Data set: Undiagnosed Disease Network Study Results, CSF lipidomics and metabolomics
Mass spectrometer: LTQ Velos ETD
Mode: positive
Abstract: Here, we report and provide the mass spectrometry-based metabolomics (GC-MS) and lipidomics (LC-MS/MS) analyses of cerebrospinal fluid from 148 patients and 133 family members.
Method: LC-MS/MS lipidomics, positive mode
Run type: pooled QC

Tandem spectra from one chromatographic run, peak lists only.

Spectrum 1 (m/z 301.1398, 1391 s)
strong (>30%): 301.1369
medium (5-30%): 189.1362 240.2784 283.1986
weak (<5%): 63.0389 153.1952 168.0992 241.0171 243.0518 245.1626 273.2384 282.2704 284.2367 287.1064

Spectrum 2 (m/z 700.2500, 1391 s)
strong (>30%): 149.0447 221.0841 223.0806 225.0427 281.0508
medium (5-30%): 147.0654 151.0416 207.0321 208.0312 209.0285 222.0845 226.0435 227.0389 239.0949 241.0916 282.0508 283.0482 295.1028 296.1035 297.0996 299.0611 300.0616 301.0584 369.1222 370.1234 371.1183
weak (<5%): 150.0437 240.0961 355.0691

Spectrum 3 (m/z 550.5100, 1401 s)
strong (>30%): 476.4013 477.3795 533.2709
medium (5-30%): 239.1938 532.1032
weak (<5%): 421.2606 475.4567

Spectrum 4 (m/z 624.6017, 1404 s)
strong (>30%): 313.2106 314.1526 383.7294 512.4509 564.2645 565.7356 566.5861 567.6922 568.4417 592.8631 606.4319 607.6311
medium (5-30%): 151.1977 211.8816 226.2755 244.2143 270.2880 281.1308 338.3880 340.7192 367.3598 368.9308 414.1088 485.7418 489.2888 519.5347 543.9462 546.5369 555.6411 588.4975 589.5325 594.5046 596.8620 599.1994 616.1237 618.3411

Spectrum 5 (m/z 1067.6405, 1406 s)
strong (>30%): 955.5174
medium (5-30%): 899.4551 1011.5790
weak (<5%): 843.3928

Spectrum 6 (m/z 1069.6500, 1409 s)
strong (>30%): 957.5237
medium (5-30%): 900.4586 901.4611 956.5206 1013.5853

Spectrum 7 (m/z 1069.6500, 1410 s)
strong (>30%): 1013.6693
medium (5-30%): 957.6226 1013.0021
weak (<5%): 956.7253

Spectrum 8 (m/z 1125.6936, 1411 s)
strong (>30%): 1089.7574
medium (5-30%): 110.9528 151.0795 199.9230 261.8042 268.1814 325.2928 378.8529 434.0724 475.2664 561.3097 781.4707 978.5649 1059.6582 1081.0981 1106.9735

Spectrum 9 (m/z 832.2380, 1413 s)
strong (>30%): 221.0839 281.0507 341.0171 355.0695
medium (5-30%): 147.0654 149.0445 207.0321 225.0426 239.0947 266.9984 285.0092 299.0611 326.9665 344.9757 359.0282 400.9841 415.0363 429.0877
weak (<5%): 184.0731

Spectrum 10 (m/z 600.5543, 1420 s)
strong (>30%): 283.2631 284.2659 311.2940 312.2975 314.3051 315.3083 342.3355 343.3397 383.3150
medium (5-30%): 95.0847 133.0861 154.1200 160.8504 183.1750 250.2532 305.3451 313.2970 316.3119 321.9920 333.2487 333.3161 344.3449 355.2852 377.1184 411.3441 422.0948 439.3758 521.0461 537.5432 582.3828
weak (<5%): 114.0298 145.9283 208.2031 217.0250 305.2558 372.6809

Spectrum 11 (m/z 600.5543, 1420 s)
strong (>30%): 313.3000 327.3153 565.5640 583.5109 600.5456
medium (5-30%): 299.3039 314.3553 315.3602 341.3046 355.3365 383.4006 415.3261 439.4919 582.5723
weak (<5%): 411.3759 542.5943 581.6146

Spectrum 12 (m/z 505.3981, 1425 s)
strong (>30%): 221.1660 407.3642 473.3307 487.4841 488.4212 496.8110
medium (5-30%): 161.1802 179.1664 200.1396 207.2374 222.0843 235.2899 239.0673 252.9345 254.0906 267.0928 283.0736 321.3396 365.1155 385.0578 389.3281 406.1907 421.1223 445.3562 446.1635 447.6734 449.4496 450.2227 460.4024 463.6712 469.1804 475.2626 485.4160 489.5856 495.4706 497.4369

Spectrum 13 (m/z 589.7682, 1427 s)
strong (>30%): 589.7694
medium (5-30%): 270.2791
weak (<5%): 271.2823

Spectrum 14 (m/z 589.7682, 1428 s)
strong (>30%): 270.2880
medium (5-30%): 271.2703

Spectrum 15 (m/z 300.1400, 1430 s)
strong (>30%): 240.0742 263.1285 282.2523 283.3274
medium (5-30%): 98.0222 171.0770 189.1432 216.1833 219.2181 241.1251 243.1803 245.2569 255.1275 259.0439
weak (<5%): 284.0934

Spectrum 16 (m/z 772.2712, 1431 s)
strong (>30%): 149.0446 221.0840 225.0426 281.0507
medium (5-30%): 147.0654 207.0321 239.0947 295.1026 299.0613 355.0696 369.1212

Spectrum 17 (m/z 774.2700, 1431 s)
strong (>30%): 149.0447 221.0841 225.0427 281.0508
medium (5-30%): 147.0654 150.0438 207.0321 208.0321 209.0279 222.0850 223.0810 226.0421 227.0389 239.0950 282.0523 283.0479 295.1028 297.0998 299.0619 300.0631 301.0582 355.0673 371.1201
weak (<5%): 151.0411 240.0939 296.1046 369.1240

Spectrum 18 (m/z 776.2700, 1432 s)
strong (>30%): 149.0446 221.0840 222.0845 223.0807 225.0427 227.0394 283.0478
medium (5-30%): 147.0652 148.0641 149.0625 150.0441 151.0414 167.0543 207.0321 208.0318 209.0284 224.0799 226.0428 228.0402 239.0942 240.0971 241.0916 281.0510 282.0500 284.0464 295.1034 296.1022 297.0997 298.0992 299.0620 300.0618 301.0590 357.0646 371.1199
weak (<5%): 285.0440 303.0572

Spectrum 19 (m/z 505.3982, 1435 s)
strong (>30%): 161.1008 179.1115 221.1219 239.1327
medium (5-30%): 151.0546
weak (<5%): 114.9075 162.0897 172.8205 184.1208 213.1867

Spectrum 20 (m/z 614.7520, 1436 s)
strong (>30%): 239.2422
medium (5-30%): 137.1183 138.1774 154.1818 221.2023

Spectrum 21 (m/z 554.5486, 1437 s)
strong (>30%): 270.3277 283.2993 298.3416 311.3473

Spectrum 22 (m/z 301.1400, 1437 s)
strong (>30%): 245.0319 259.1221 283.2646 284.7007
medium (5-30%): 227.2519 241.2194 243.0998 258.1401 260.1325

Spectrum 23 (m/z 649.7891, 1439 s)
strong (>30%): 313.2953 614.7815 632.7513
medium (5-30%): 631.8152
weak (<5%): 314.2912

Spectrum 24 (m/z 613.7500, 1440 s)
strong (>30%): 239.2653
medium (5-30%): 165.1828 221.2614

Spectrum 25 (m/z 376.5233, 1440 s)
strong (>30%): 90.0863 94.1243 122.1378 126.1651 142.1766 170.1578
medium (5-30%): 105.1309 153.1994 261.0840 358.3272

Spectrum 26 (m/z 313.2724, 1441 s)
strong (>30%): 95.0933 109.1243 239.2180 257.2603
medium (5-30%): 69.0070 83.1040 97.1056 111.1028 123.1653 137.1291 151.1180 165.2052 221.1743 281.2580 295.2815

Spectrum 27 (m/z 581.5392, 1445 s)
strong (>30%): 297.3547 323.3281 324.3667 325.3604

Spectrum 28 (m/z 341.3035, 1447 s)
strong (>30%): 95.1026 97.0869 109.1001 267.2231 285.3116
medium (5-30%): 111.1137 123.0702 125.1610 137.1341 151.1978 249.2540
weak (<5%): 165.1681

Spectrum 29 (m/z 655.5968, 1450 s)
strong (>30%): 151.1167 170.1252 205.8501 283.2574 336.9947 346.2246 373.9793 405.6536 479.9323 539.7603 614.3999 626.2269 636.5667

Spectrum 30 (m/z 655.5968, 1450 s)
strong (>30%): 389.3334 417.3369 596.2330 599.3399 619.4717 625.4988 637.5778
medium (5-30%): 172.8594 215.2027 311.3510 325.1789 343.2625 353.3650 357.4109 369.3379 371.3980 373.3322 380.1356 381.3781 398.4229 399.4833 421.3600 466.3138 481.5005 517.4930 529.5417 549.8580 563.3191 571.4001 597.0221 600.1526 612.5333 614.3943 623.4521 628.8297 640.1886

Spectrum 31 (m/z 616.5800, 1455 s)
strong (>30%): 616.5772
medium (5-30%): 129.1265 162.0668 195.8772 244.0719 294.1994 385.4156 415.2820 425.0774 484.9510 500.0707

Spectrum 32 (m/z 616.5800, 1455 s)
strong (>30%): 581.6004 598.5366 599.4603
medium (5-30%): 198.0311 262.2378 309.3427 313.2621 314.2753 341.4112 342.2946 343.3471 406.6577 414.2130 426.3424 476.3336 477.5509 483.5525 514.5961 534.6099 556.5771 557.3661 559.1865 567.4938 572.8027 580.6221 583.2967 607.5792 608.6532

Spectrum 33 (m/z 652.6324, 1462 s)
strong (>30%): 109.1010 129.9842 144.1439 147.1471 189.1250 206.8592 267.2667 392.8449 422.2194 438.0599 624.0107

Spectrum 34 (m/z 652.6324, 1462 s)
strong (>30%): 337.3672 367.3281 368.3379 594.6320 634.5707 635.5058
medium (5-30%): 266.2187 283.8858 301.2356 302.3180 334.3603 338.3018 370.4026 373.4359 385.3759 470.4959 531.3586 534.0174 535.1582 595.4413 616.4167 643.7903

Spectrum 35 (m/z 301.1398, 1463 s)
strong (>30%): 301.1375
medium (5-30%): 240.2607
weak (<5%): 171.0849 209.2463 229.1692 241.0703 242.1961 243.0524 245.1678 259.2319 283.1804

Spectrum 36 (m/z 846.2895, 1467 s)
strong (>30%): 149.0447 221.0841 225.0428 281.0508
medium (5-30%): 147.0654 207.0322 239.0947 295.1027 299.0615 355.0696 369.1214
weak (<5%): 209.0114

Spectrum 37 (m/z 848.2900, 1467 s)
strong (>30%): 149.0448 207.0323 221.0842 225.0428 281.0510
medium (5-30%): 147.0657 208.0317 209.0281 222.0847 223.0811 226.0431 227.0389 239.0950 282.0519 283.0483 295.1031 296.1034 297.0995 299.0618 301.0588 355.0698
weak (<5%): 151.0413 240.0963 241.0912 300.0616 357.0674 369.1223

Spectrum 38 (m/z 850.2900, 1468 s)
strong (>30%): 149.0445 207.0321 221.0839 222.0843 223.0806 225.0426
medium (5-30%): 147.0655 149.0617 150.0440 151.0414 208.0321 209.0281 224.0806 226.0428 227.0392 239.0944 240.0944 241.0915 281.0506 282.0516 283.0479 284.0484 295.1022 296.1028 297.0996 298.1004 299.0611 300.0607 301.0583 355.0684 356.0687 357.0660
weak (<5%): 358.0671 369.1219 371.1204

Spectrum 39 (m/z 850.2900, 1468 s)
strong (>30%): 221.0141 222.0605 223.0406 295.0652 296.0799 297.0333 369.1086 370.1139 371.1012 372.0865 373.0926 833.2494
medium (5-30%): 207.0316 208.0920 208.9948 210.8919 224.1750 225.1255 227.0674 239.0724 241.0745 281.0752 282.0344 283.0479 284.1183 298.1290 299.1666 301.0856 443.1509 444.1537 445.1602 446.2208 447.1555 521.1149 831.4466 832.4144

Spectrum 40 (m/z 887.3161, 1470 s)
strong (>30%): 868.6138 869.6150
medium (5-30%): 184.0736 796.5751 852.5864 853.5709
